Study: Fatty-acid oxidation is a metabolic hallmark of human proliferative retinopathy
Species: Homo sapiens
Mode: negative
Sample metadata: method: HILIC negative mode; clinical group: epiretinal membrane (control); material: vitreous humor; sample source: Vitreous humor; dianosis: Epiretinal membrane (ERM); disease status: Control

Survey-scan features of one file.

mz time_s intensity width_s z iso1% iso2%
120.022 835 2.8e5 4 - - -
187.548 835 1.9e5 16 - - -
175.035 835 1.3e5 4 - - -
89.024 836 1.3e6 2 - - -
95.980 836 6.3e5 2 - - -
286.105 836 2.2e5 5 - - -
229.063 836 1.7e5 1 - - -
95.980 836 6.5e5 6 - - -
199.713 836 2.0e5 15 - - -
184.715 837 6.5e5 18 - - -
172.950 837 5.0e5 12 - - -
116.929 837 3.3e5 43 - - -
321.065 837 1.8e5 20 - - -
410.585 837 1.4e6 69 1 9 -
155.947 837 9.7e5 2 - - -
258.390 837 7.1e5 18 - - -
213.075 837 1.7e5 9 - - -
156.005 837 1.4e5 19 - - -
343.060 838 3.6e5 27 2 43 -
212.065 838 2.5e5 16 - - -
140.986 839 1.7e5 46 - - -
156.944 840 5.6e5 1 - - -
108.996 840 6.4e5 7 - - -
89.024 840 1.3e6 2 - - -
273.053 840 1.3e6 21 - - -
388.089 840 3.5e5 17 2 48 -
243.726 840 3.2e5 8 - - -
155.947 841 9.6e5 3 - - -
136.991 841 4.6e5 43 - - -
165.051 841 1.9e5 4 - - -
178.051 841 1.8e5 9 - - -
117.019 841 1.7e5 20 - - -
175.035 841 1.9e5 8 - - -
156.001 841 2.9e5 49 - - -
143.743 841 1.7e5 68 - - -
156.952 843 1.5e5 5 - - -
89.024 843 1.4e6 2 - - -
213.075 844 2.2e5 6 - - -
388.590 844 1.5e5 3 - - -
155.947 844 9.7e5 2 - - -
96.977 844 4.2e5 90 - - -
244.061 845 1.9e5 2 - - -
108.996 845 8.7e5 5 - - -
156.944 845 6.7e5 25 - - -
512.331 845 6.4e5 49 - - -
310.036 845 3.6e5 37 - - -
175.035 845 2.0e5 6 - - -
155.947 846 9.2e5 1 - - -
425.292 846 4.4e5 44 1 26 -
172.952 846 4.3e5 4 - - -
175.037 846 2.2e5 3 - - -
627.360 846 1.6e5 18 - - -
469.289 846 1.4e5 6 - - -
273.722 846 1.5e5 3 - - -
89.024 846 1.6e6 4 - - -
537.344 846 3.7e5 45 - - -
599.381 846 2.4e5 39 - - -
345.068 846 1.4e5 6 - - -
156.999 847 2.0e5 92 - - -
257.070 848 2.7e5 67 - - -
331.998 848 1.4e5 2 - - -
95.980 848 6.7e5 6 - - -
136.936 848 1.4e5 3 - - -
214.082 848 2.0e5 28 - - -
554.372 849 2.6e5 40 - - -
476.339 849 1.4e5 26 - - -
108.996 849 1.1e6 4 - - -
174.962 849 1.0e6 377 - - -
497.313 849 2.4e5 31 - - -
213.075 850 2.2e5 4 - - -
210.974 850 1.4e5 6 1 18 -
212.065 850 3.3e5 16 - - -
175.036 850 2.3e5 4 - - -
172.950 850 5.3e5 6 - - -
209.074 850 1.4e5 12 - - -
468.287 851 5.0e5 53 - - -
155.947 851 1.0e6 10 - - -
196.994 851 8.5e5 72 - - -
485.313 851 7.4e5 44 1 29 -
175.954 851 2.7e5 74 - - -
116.929 851 2.6e5 18 - - -
89.024 851 1.7e6 5 - - -
78.967 851 1.6e5 3 - - -
173.961 852 2.4e5 32 - - -
119.017 853 7.6e5 44 1 4 -
390.255 853 3.0e5 39 - - -
234.976 853 2.5e5 337 - - -
365.223 853 2.4e5 42 - - -
175.036 853 2.2e5 7 - - -
617.350 853 1.4e5 12 - - -
89.024 853 1.7e6 1 - - -
442.271 853 1.5e5 27 - - -
95.980 853 6.5e5 1 - - -
172.968 854 3.5e5 7 - - -
192.070 854 2.7e5 68 - - -
213.075 854 2.4e5 10 - - -
172.970 854 1.9e5 2 - - -
463.307 854 1.5e5 12 - - -
315.254 854 4.3e5 12 - - -
364.239 854 2.6e5 34 - - -
